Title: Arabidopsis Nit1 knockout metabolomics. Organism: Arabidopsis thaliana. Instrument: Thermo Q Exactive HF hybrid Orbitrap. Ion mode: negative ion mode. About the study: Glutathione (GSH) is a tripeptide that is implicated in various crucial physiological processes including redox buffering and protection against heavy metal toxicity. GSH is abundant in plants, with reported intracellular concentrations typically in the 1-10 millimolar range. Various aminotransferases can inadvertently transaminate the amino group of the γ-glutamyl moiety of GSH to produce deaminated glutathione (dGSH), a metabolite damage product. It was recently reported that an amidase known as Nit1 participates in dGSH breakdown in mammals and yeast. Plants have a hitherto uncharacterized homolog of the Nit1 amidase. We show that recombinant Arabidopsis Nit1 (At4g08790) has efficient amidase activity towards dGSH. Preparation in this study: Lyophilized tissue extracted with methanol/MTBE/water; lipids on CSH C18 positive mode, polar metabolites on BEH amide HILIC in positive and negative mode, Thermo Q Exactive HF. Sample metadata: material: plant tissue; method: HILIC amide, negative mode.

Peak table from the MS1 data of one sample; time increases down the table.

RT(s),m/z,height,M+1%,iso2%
378,96.5206,3.4e5,-,-
378,115.9195,3.4e5,-,-
378,506.1193,6.1e5,-,-
378,99.0075,5.2e5,-,-
380,523.1607,3.5e6,23,-
380,411.0880,2.2e6,12,13
380,340.0757,1.6e6,19,-
380,427.0618,1.3e6,-,-
380,193.9973,1.2e6,-,-
380,145.0132,8.8e5,-,-
380,231.9315,7.4e5,-,-
380,224.0640,5.2e5,-,-
380,132.8667,4.8e5,-,-
380,166.0502,4.6e5,-,-
380,144.9224,3.0e5,-,-
380,531.0997,1.1e6,23,5
380,693.2196,4.8e5,25,-
380,189.8573,4.5e5,-,-
380,242.0516,4.2e5,-,-
380,214.8797,3.6e5,-,-
380,115.0024,3.4e5,-,-
380,615.2475,2.9e5,-,-
381,213.0781,3.7e5,-,-
381,663.2089,3.1e6,31,9
381,514.1570,1.6e6,24,-
381,468.1512,7.2e5,23,-
382,189.0301,3.0e5,-,-
382,150.0412,5.3e5,-,-
383,666.2451,1.2e6,37,-
383,99.0075,8.3e5,-,-
383,427.1976,6.8e5,22,-
383,473.2033,3.6e5,23,-
383,71.0125,3.5e5,-,-
383,133.0496,1.6e6,7,-
383,145.0132,1.0e6,-,-
383,139.9835,5.9e5,-,-
383,179.0555,4.0e5,-,-
383,200.0560,2.9e5,-,-
383,812.3204,7.4e5,43,17
383,481.0596,3.1e5,-,-
384,617.2627,1.3e6,38,9
384,475.2190,3.0e5,26,-
384,423.0944,1.1e6,-,-
384,111.0076,5.5e5,-,-
384,528.1761,5.2e5,24,-
385,335.1351,6.4e5,19,-
385,144.0292,4.4e5,-,-
385,366.0502,3.8e5,20,-
386,223.0973,6.5e5,16,-
386,327.1298,4.3e5,14,-
386,179.1071,3.8e5,7,-
386,71.0125,3.8e5,-,-
386,258.0621,3.3e5,-,-
386,115.0026,2.9e5,-,-
387,144.0292,2.2e6,6,-
387,609.1472,1.5e6,30,9
387,546.1770,1.4e6,24,4
387,351.1200,1.3e6,16,-
387,336.0576,1.2e6,13,-
387,804.2047,1.2e6,34,13
387,500.1569,8.8e5,34,-
387,323.1349,8.7e5,13,-
387,228.0372,6.9e5,7,-
387,100.0028,5.7e5,-,-
387,473.1668,4.4e5,23,-
387,695.2140,4.0e5,33,-
387,672.1431,3.3e5,24,-
387,166.0171,1.3e6,6,4
387,414.1158,6.5e5,20,-
387,353.0728,6.2e5,15,-
387,99.0439,4.3e5,-,-
387,89.0231,3.7e5,-,-
387,325.0779,3.6e5,13,-
388,91.0024,1.9e6,-,-
389,111.0076,7.5e5,-,-
389,89.0231,3.5e5,-,-
389,71.0125,3.3e5,-,-
390,264.0879,4.6e5,13,-
390,252.1467,5.4e5,10,-
391,236.0047,1.9e6,-,-
391,369.0828,1.4e6,17,3
391,242.0153,4.3e5,-,-
392,224.0046,3.8e5,-,-
392,404.0694,3.3e5,-,-
392,112.9844,3.1e5,-,-
392,133.0495,1.6e6,-,-
392,442.1293,4.1e5,-,-
392,279.0270,3.9e5,-,-
392,343.0672,3.6e5,-,-
393,247.0724,1.4e6,11,-
393,187.8604,7.4e5,-,-
393,160.8410,2.2e6,-,-
394,255.8222,1.8e6,-,-
394,257.8192,1.6e6,-,-
394,96.9588,1.1e6,-,-
394,153.8676,8.0e5,-,-
394,259.8162,5.7e5,-,-
394,155.8647,4.8e5,-,-
394,310.0338,4.3e5,-,-
394,274.0571,3.5e5,-,-
394,285.0617,2.3e6,13,-
394,205.8392,7.8e5,-,-
394,207.8363,7.7e5,-,-
394,193.8150,3.4e5,-,-
394,135.8936,2.9e5,-,-
394,61.9871,3.2e6,-,-
394,96.9589,1.4e6,-,-
395,351.1199,2.5e6,16,4
395,85.0282,9.3e5,-,-
395,572.0610,7.1e5,25,-
395,717.2180,5.8e5,33,34
395,371.0989,3.6e5,-,-
395,354.1561,3.3e5,-,-
395,477.0795,2.9e5,-,-
395,111.0076,2.2e6,-,-
395,123.0258,1.2e6,-,-
395,250.0941,1.1e6,14,-
395,100.0028,9.3e5,-,-
395,123.0287,5.9e5,-,-
395,115.0024,5.3e5,-,-
395,496.0981,5.0e5,26,-
395,369.0830,5.0e5,-,-
395,548.1783,3.9e5,16,-
396,263.0232,3.8e6,8,5
396,427.1611,1.5e6,28,-
396,71.0125,1.1e6,-,-
396,273.0749,8.8e5,-,-
396,471.1508,8.4e5,26,-
396,317.1009,7.2e5,-,-
396,610.1503,6.1e5,24,-
396,96.9683,5.8e5,-,-
396,341.1140,5.3e5,-,-
396,275.0718,3.1e5,-,-
396,209.0815,2.9e5,-,-
396,492.3107,2.8e5,-,-
397,367.0936,5.6e5,-,-
397,220.0283,9.1e5,-,-
397,373.0810,5.9e5,-,-
397,82.9706,4.3e5,-,-
398,337.1044,4.6e6,18,-
398,80.9736,8.9e5,-,-
398,70.9447,7.3e5,-,-
398,103.0024,3.7e5,-,-
398,191.0343,1.4e6,12,-
398,219.0144,9.4e5,-,-
398,179.1070,6.2e5,-,-
398,375.0689,6.0e5,-,-
398,72.9418,5.7e5,-,-
398,133.0131,5.0e5,-,-
398,135.8937,4.0e5,-,-
399,100.0028,4.0e6,-,-
399,134.8936,3.9e6,-,-
399,158.0450,1.7e6,9,-
399,136.8906,1.3e6,-,-
399,87.0075,1.2e6,-,-
399,228.0371,1.2e6,-,-
399,215.0324,1.1e6,-,-
399,96.9684,1.1e6,-,-
399,115.0025,9.2e5,-,-
399,731.1972,7.2e5,38,43
399,185.0310,6.3e5,-,-
399,389.1241,6.3e5,24,-
399,188.0922,5.0e5,-,-
399,149.0234,4.4e5,-,-
399,156.8463,4.1e5,-,-
399,441.1172,4.1e5,-,-
399,174.9462,3.9e5,-,-
399,236.9294,3.2e5,-,-
399,353.1720,3.1e5,-,-
399,341.1246,2.8e5,-,-
399,111.0076,4.6e6,5,-
399,145.0132,4.1e6,6,-
399,92.9268,3.0e6,-,-
399,71.0125,2.9e6,-,-
399,214.9961,2.9e6,6,39
399,112.9868,2.6e6,5,-
399,94.9238,2.1e6,-,-
399,609.1472,1.9e6,-,-
399,208.9342,1.9e6,-,-
399,85.0282,1.8e6,-,-
399,189.0343,1.4e6,-,-
399,175.0240,1.4e6,-,-
399,147.0289,1.2e6,-,-
399,108.9008,1.1e6,-,-
399,210.9308,9.9e5,-,-
399,101.0232,9.1e5,-,-
399,226.0121,9.0e5,-,-
399,182.0313,8.3e5,-,-
399,190.0351,7.9e5,-,-
399,110.8978,7.7e5,-,-
399,120.0113,7.6e5,-,-
399,349.1870,7.6e5,11,-
399,551.1779,6.6e5,-,-
399,83.0126,6.4e5,-,-
399,245.0068,5.2e5,-,-
399,196.9853,5.2e5,-,-
399,204.0297,5.2e5,-,-
399,154.8491,4.6e5,-,-
399,176.0743,4.5e5,-,-
399,354.1562,4.5e5,-,-
